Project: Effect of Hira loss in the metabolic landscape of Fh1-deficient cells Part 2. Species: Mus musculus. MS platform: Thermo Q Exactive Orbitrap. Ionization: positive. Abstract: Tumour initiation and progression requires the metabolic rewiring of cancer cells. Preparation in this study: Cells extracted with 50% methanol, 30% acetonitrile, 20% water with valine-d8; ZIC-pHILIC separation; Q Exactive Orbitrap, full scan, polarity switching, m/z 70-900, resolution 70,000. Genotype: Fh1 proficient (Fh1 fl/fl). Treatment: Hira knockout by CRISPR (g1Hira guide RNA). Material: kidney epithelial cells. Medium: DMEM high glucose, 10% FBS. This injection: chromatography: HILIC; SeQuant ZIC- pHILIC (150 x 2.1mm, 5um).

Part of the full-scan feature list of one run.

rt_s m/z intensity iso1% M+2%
519 170.117 1.0e5 - -
520 122.081 5.7e5 - -
521 212.078 2.4e5 - -
521 480.198 1.1e5 - -
522 269.111 1.5e5 - -
522 253.180 1.4e5 - -
522 116.107 1.1e5 - -
522 208.170 9.2e4 - -
524 458.216 2.4e5 - -
524 110.071 1.2e5 - -
524 611.185 9.5e4 - -
525 197.103 8.0e5 11 -
525 241.154 6.5e5 - -
526 88.076 7.4e5 - -
526 98.984 6.8e5 - -
526 141.113 6.4e5 - -
526 136.062 4.5e5 - -
526 204.098 2.0e5 - -
527 212.065 2.7e5 - -
527 786.163 2.0e5 - -
527 200.172 1.9e5 - -
529 90.055 5.6e5 - -
529 480.127 2.5e5 - -
529 212.178 2.3e5 - -
529 130.159 1.5e5 - -
529 191.128 1.4e5 - -
529 163.054 1.4e5 - -
529 179.128 1.2e5 - -
529 297.148 1.2e5 - -
529 291.021 1.1e5 - -
529 254.994 1.1e5 - -
529 370.233 1.0e5 - -
529 353.207 9.9e4 - -
530 88.076 7.1e5 - -
530 658.249 1.1e5 - -
531 269.039 3.5e5 - -
531 450.233 1.0e5 - -
532 98.984 6.8e5 - -
532 486.281 2.3e5 - -
532 183.102 1.2e5 - -
532 299.163 1.1e5 - -
532 246.181 1.0e5 - -
534 105.074 4.5e5 - -
534 440.206 1.9e5 - -
534 89.071 1.5e5 - -
534 278.106 1.1e5 - -
535 461.139 2.4e5 - -
535 430.071 1.6e5 - -
535 279.118 1.4e5 - -
537 180.087 6.2e5 - -
537 189.100 1.9e5 - -
537 240.170 1.2e5 - -
537 190.050 1.1e5 - -
537 503.123 1.1e5 - -
537 202.069 9.6e4 - -
539 88.076 7.1e5 - -
539 122.081 7.0e5 - -
539 656.252 6.0e5 32 -
539 346.031 2.2e5 - -
539 506.296 2.0e5 - -
539 474.161 1.8e5 - -
539 180.159 1.5e5 - -
539 617.219 9.8e4 - -
539 551.210 9.3e4 - -
540 86.060 7.9e5 - -
540 263.074 4.6e5 - -
540 134.081 4.3e5 - -
540 332.999 3.1e5 - -
540 550.709 2.8e5 27 -
540 425.214 1.8e5 - -
540 268.104 1.3e5 - -
540 156.138 1.1e5 - -
541 446.168 6.9e5 - -
541 344.091 4.1e5 - -
541 193.082 1.2e5 - -
541 335.157 1.1e5 - -
542 102.055 5.1e5 - -
542 427.154 2.4e5 - -
542 288.225 1.8e5 - -
542 432.068 1.5e5 - -
542 361.222 1.3e5 - -
542 329.159 1.2e5 - -
544 447.159 3.2e5 - -
544 212.177 2.2e5 - -
544 257.124 1.3e5 - -
544 210.170 1.1e5 - -
544 307.026 9.3e4 - -
545 229.118 8.3e5 13 -
545 216.066 8.2e5 - -
545 88.076 7.4e5 - -
545 369.151 2.7e5 - -
545 405.199 2.6e5 - -
545 129.066 2.1e5 - -
545 445.666 1.8e5 - -
545 196.073 9.6e4 - -
546 385.128 3.2e5 - -
546 596.216 3.1e5 - -
546 276.138 2.3e5 - -
546 297.116 2.2e5 - -
546 327.141 2.0e5 - -
546 147.080 9.3e4 - -
547 252.048 2.3e5 - -
547 177.054 1.5e5 - -
547 227.139 1.3e5 - -
547 292.096 1.2e5 - -
547 286.139 1.1e5 - -
549 382.200 8.0e5 18 -
549 148.097 6.8e5 - -
549 212.063 5.8e5 - -
549 116.071 5.4e5 - -
549 565.122 1.6e5 - -
549 472.208 1.4e5 - -
549 244.118 1.2e5 - -
549 276.107 1.2e5 - -
549 203.223 1.1e5 - -
549 505.143 1.1e5 - -
549 176.989 9.4e4 - -
550 120.060 4.0e5 - -
550 270.148 3.3e5 - -
550 212.059 2.9e5 - -
550 251.054 2.8e5 - -
550 234.088 2.6e5 - -
550 234.108 2.0e5 - -
550 127.087 1.9e5 - -
550 168.069 1.7e5 - -
550 166.053 1.1e5 - -
551 228.123 3.6e5 - -
551 168.077 2.6e5 - -
551 212.135 2.0e5 - -
551 760.582 2.0e5 - -
551 126.091 1.6e5 - -
551 209.069 1.5e5 - -
551 215.102 1.5e5 - -
551 306.180 1.4e5 - -
551 212.144 1.2e5 - -
551 95.024 1.1e5 - -
551 189.123 1.1e5 - -
551 372.232 1.1e5 - -
551 228.269 1.0e5 - -
552 79.021 9.3e5 - -
552 358.197 8.3e5 - -
552 84.044 4.7e5 - -
552 448.063 4.3e5 - -
552 502.275 3.5e5 16 -
552 236.081 3.5e5 - -
552 439.210 2.7e5 - -
552 422.183 2.4e5 - -
552 120.053 2.4e5 - -
552 608.384 1.9e5 - -
552 246.133 1.8e5 - -
552 210.089 1.5e5 - -
552 380.173 1.3e5 - -
554 106.086 8.6e5 - -
554 331.153 8.5e5 - -
554 120.070 8.3e5 9 105
554 120.069 7.3e5 10 15
554 522.290 4.5e5 - -
554 120.101 3.7e5 - -
554 155.043 2.6e5 - -
554 98.060 2.5e5 - -
554 394.189 2.5e5 - -
554 120.076 2.4e5 - -
554 97.076 2.4e5 - -
554 112.087 2.3e5 - -
554 245.149 1.7e5 - -
554 505.221 1.5e5 - -
554 382.139 1.2e5 - -
554 438.178 1.1e5 - -
555 308.114 2.6e5 - -
555 139.015 2.0e5 - -
555 354.035 1.8e5 - -
555 380.151 1.8e5 - -
555 100.112 1.7e5 - -
555 410.184 1.4e5 - -
555 219.047 1.3e5 - -
555 330.073 1.2e5 - -
556 161.092 8.0e5 - -
556 212.125 6.3e5 - -
556 212.109 4.9e5 - -
556 212.012 4.3e5 - -
556 125.071 3.0e5 - -
556 143.081 3.0e5 - -
556 524.215 2.7e5 - -
556 406.131 2.5e5 - -
556 421.199 1.7e5 - -
556 450.060 1.7e5 - -
556 283.101 1.6e5 - -
556 125.107 1.6e5 - -
556 234.040 1.3e5 - -
557 133.061 7.0e5 - -
557 88.076 6.0e5 - -
557 446.066 4.5e5 - -
557 212.179 4.3e5 - -
557 234.065 3.0e5 - -
557 487.279 2.9e5 - -
557 330.096 2.7e5 - -
557 466.228 1.9e5 - -
557 488.178 1.9e5 - -
557 215.023 1.6e5 - -
557 359.200 1.6e5 - -
557 383.116 1.4e5 - -
557 332.156 1.4e5 - -
557 180.102 1.3e5 - -
557 94.065 1.2e5 - -
557 492.117 1.2e5 - -
557 523.294 1.2e5 - -
559 98.984 6.5e5 - -
559 124.087 5.9e5 - -
559 244.079 4.8e5 - -
559 120.029 3.5e5 - -
559 75.063 3.2e5 - -
559 120.080 2.5e5 - -
559 120.103 2.3e5 - -
559 399.600 1.9e5 - -
559 115.075 1.4e5 - -
559 472.181 1.3e5 - -
559 164.136 1.1e5 - -
560 213.094 1.1e6 - -
560 261.121 8.9e5 14 -
560 391.101 6.7e5 - -
560 191.110 4.1e5 - -
560 212.112 3.9e5 - -
560 602.189 3.8e5 - -
560 212.182 3.4e5 - -
560 98.060 2.6e5 - -
560 120.073 2.4e5 - -
560 154.086 2.0e5 - -
560 425.178 2.0e5 - -
560 142.086 1.9e5 - -
560 251.175 1.5e5 - -
560 304.100 1.4e5 - -
560 225.123 1.2e5 - -
560 234.114 1.1e5 - -
560 212.160 1.0e5 - -
561 275.103 1.0e6 - -
561 215.094 7.0e5 - -
561 339.621 5.4e5 31 -
561 212.065 4.3e5 - -
561 212.009 4.3e5 - -
561 164.029 1.5e5 - -
561 240.170 1.2e5 - -
561 610.183 1.1e5 - -
561 151.032 1.1e5 - -
561 227.139 1.1e5 - -
561 210.113 1.0e5 - -
562 212.128 4.1e5 - -
562 157.097 3.1e5 - -
562 186.124 2.2e5 - -
562 390.105 2.2e5 - -
562 414.140 2.2e5 - -
562 127.086 1.8e5 - -
562 422.126 1.3e5 - -
562 170.129 1.2e5 - -
562 172.133 1.2e5 - -
562 122.096 1.1e5 - -
562 231.134 1.0e5 - -
562 601.192 1.0e5 - -
564 149.117 2.7e5 - -
564 194.098 1.7e5 - -
564 506.296 1.5e5 - -
564 129.139 1.4e5 - -
564 371.099 1.4e5 - -
564 732.552 1.3e5 - -
564 434.085 1.2e5 - -
564 370.233 1.0e5 - -
565 288.253 3.7e5 - -
565 282.118 1.9e5 - -
565 342.202 1.9e5 - -
565 183.102 1.6e5 - -
565 537.166 1.2e5 - -
565 145.097 1.1e5 - -
565 386.146 1.1e5 - -
566 132.077 9.9e5 - -
566 570.180 4.7e5 - -
566 160.097 3.1e5 - -
566 359.091 2.5e5 - -
566 335.094 2.4e5 - -
566 246.181 2.0e5 - -
566 401.247 2.0e5 - -
566 212.054 1.9e5 - -
566 169.986 1.2e5 - -
566 148.080 1.2e5 - -
566 222.998 1.1e5 - -
567 484.106 7.9e5 - -
567 308.091 5.4e5 - -
567 105.074 3.8e5 - -
567 241.129 2.4e5 - -
567 212.132 1.9e5 - -
567 332.095 1.5e5 - -
567 519.179 1.4e5 - -
567 245.113 1.3e5 - -
567 89.060 1.2e5 - -
567 482.405 1.2e5 - -
567 432.068 1.0e5 - -
567 425.215 1.0e5 - -
569 133.069 8.7e5 - -
569 148.004 5.3e5 - -
569 560.205 4.4e5 31 -
569 349.095 2.8e5 - -
569 859.148 2.2e5 - -
569 236.150 2.2e5 - -
569 172.097 1.8e5 - -
569 128.071 1.8e5 - -
569 176.092 1.8e5 - -
569 162.076 1.6e5 - -
569 274.092 1.5e5 - -
569 226.180 1.3e5 - -
569 212.137 1.3e5 - -
569 268.104 1.2e5 - -
569 430.071 1.2e5 - -
569 268.154 1.1e5 - -
569 399.144 1.1e5 - -
569 87.278 9.4e4 - -
570 184.073 1.1e6 - -
570 245.080 4.7e5 - -
570 398.033 3.9e5 - -
570 310.113 3.1e5 - -
570 179.037 2.5e5 - -
570 174.992 2.5e5 - -
570 265.085 2.1e5 - -
570 187.108 1.7e5 - -
570 290.123 1.5e5 - -
570 364.128 1.4e5 - -
570 407.151 1.2e5 - -
570 345.188 1.1e5 - -
570 115.095 1.1e5 - -
570 131.118 1.1e5 - -
570 264.124 1.0e5 - -
571 196.064 8.7e5 - -
571 98.984 6.9e5 - -
571 260.171 6.8e5 - -
571 773.076 6.3e5 20 29
571 104.107 5.9e5 - -
571 495.109 5.5e5 - -
571 146.081 4.4e5 - -
571 523.048 4.1e5 - -
571 201.016 3.1e5 - -
571 146.980 3.1e5 - -
571 378.132 2.7e5 - -
571 620.123 2.5e5 - -
571 191.103 2.0e5 - -
571 172.110 1.6e5 - -
571 126.016 1.4e5 - -
571 712.153 1.3e5 - -
571 109.076 1.3e5 - -
571 144.065 1.1e5 - -
571 462.124 1.0e5 - -
571 176.989 1.0e5 - -
571 261.242 1.0e5 - -
572 322.106 2.5e5 - -
572 205.118 2.0e5 - -
572 177.055 1.5e5 - -
572 587.138 1.4e5 - -
572 164.092 1.3e5 - -
572 518.092 1.2e5 - -
574 88.076 6.5e5 - -
574 114.055 4.5e5 - -
574 247.140 3.6e5 - -
574 247.129 2.3e5 - -
574 126.061 1.4e5 - -
575 501.066 7.7e5 - -
575 143.048 5.8e5 - -
575 626.080 5.8e5 - -
575 169.044 1.8e5 - -
575 239.149 1.7e5 - -
575 224.128 1.5e5 - -
575 230.096 1.4e5 - -
576 332.147 1.1e6 14 -
576 108.011 9.6e5 - -
576 376.051 5.9e5 - -
576 127.021 4.6e5 - -
576 253.032 3.5e5 - -
576 127.020 1.7e5 - -
577 446.159 4.2e5 - -
577 751.094 4.0e5 - -
577 715.126 3.6e5 - -
577 112.087 2.4e5 - -
579 590.113 5.8e5 - -
579 416.055 4.8e5 - -
579 345.160 3.7e5 - -
579 344.034 3.2e5 - -
579 328.186 3.0e5 - -
579 138.066 2.8e5 - -
579 158.081 2.8e5 - -
580 465.099 7.2e5 - -
580 115.050 3.4e5 - -
580 258.140 3.0e5 - -
581 131.082 1.1e6 - -
581 91.988 1.5e5 - -
582 418.052 4.9e5 - -
582 131.107 4.7e5 - -
582 633.152 4.6e5 - -
582 472.265 1.9e5 - -
584 325.154 1.1e6 - -
584 212.118 1.0e6 - -
584 261.118 6.8e5 - -
584 258.227 5.4e5 - -
584 258.076 4.2e5 - -
585 258.157 8.9e5 - -
585 90.064 1.7e5 - -
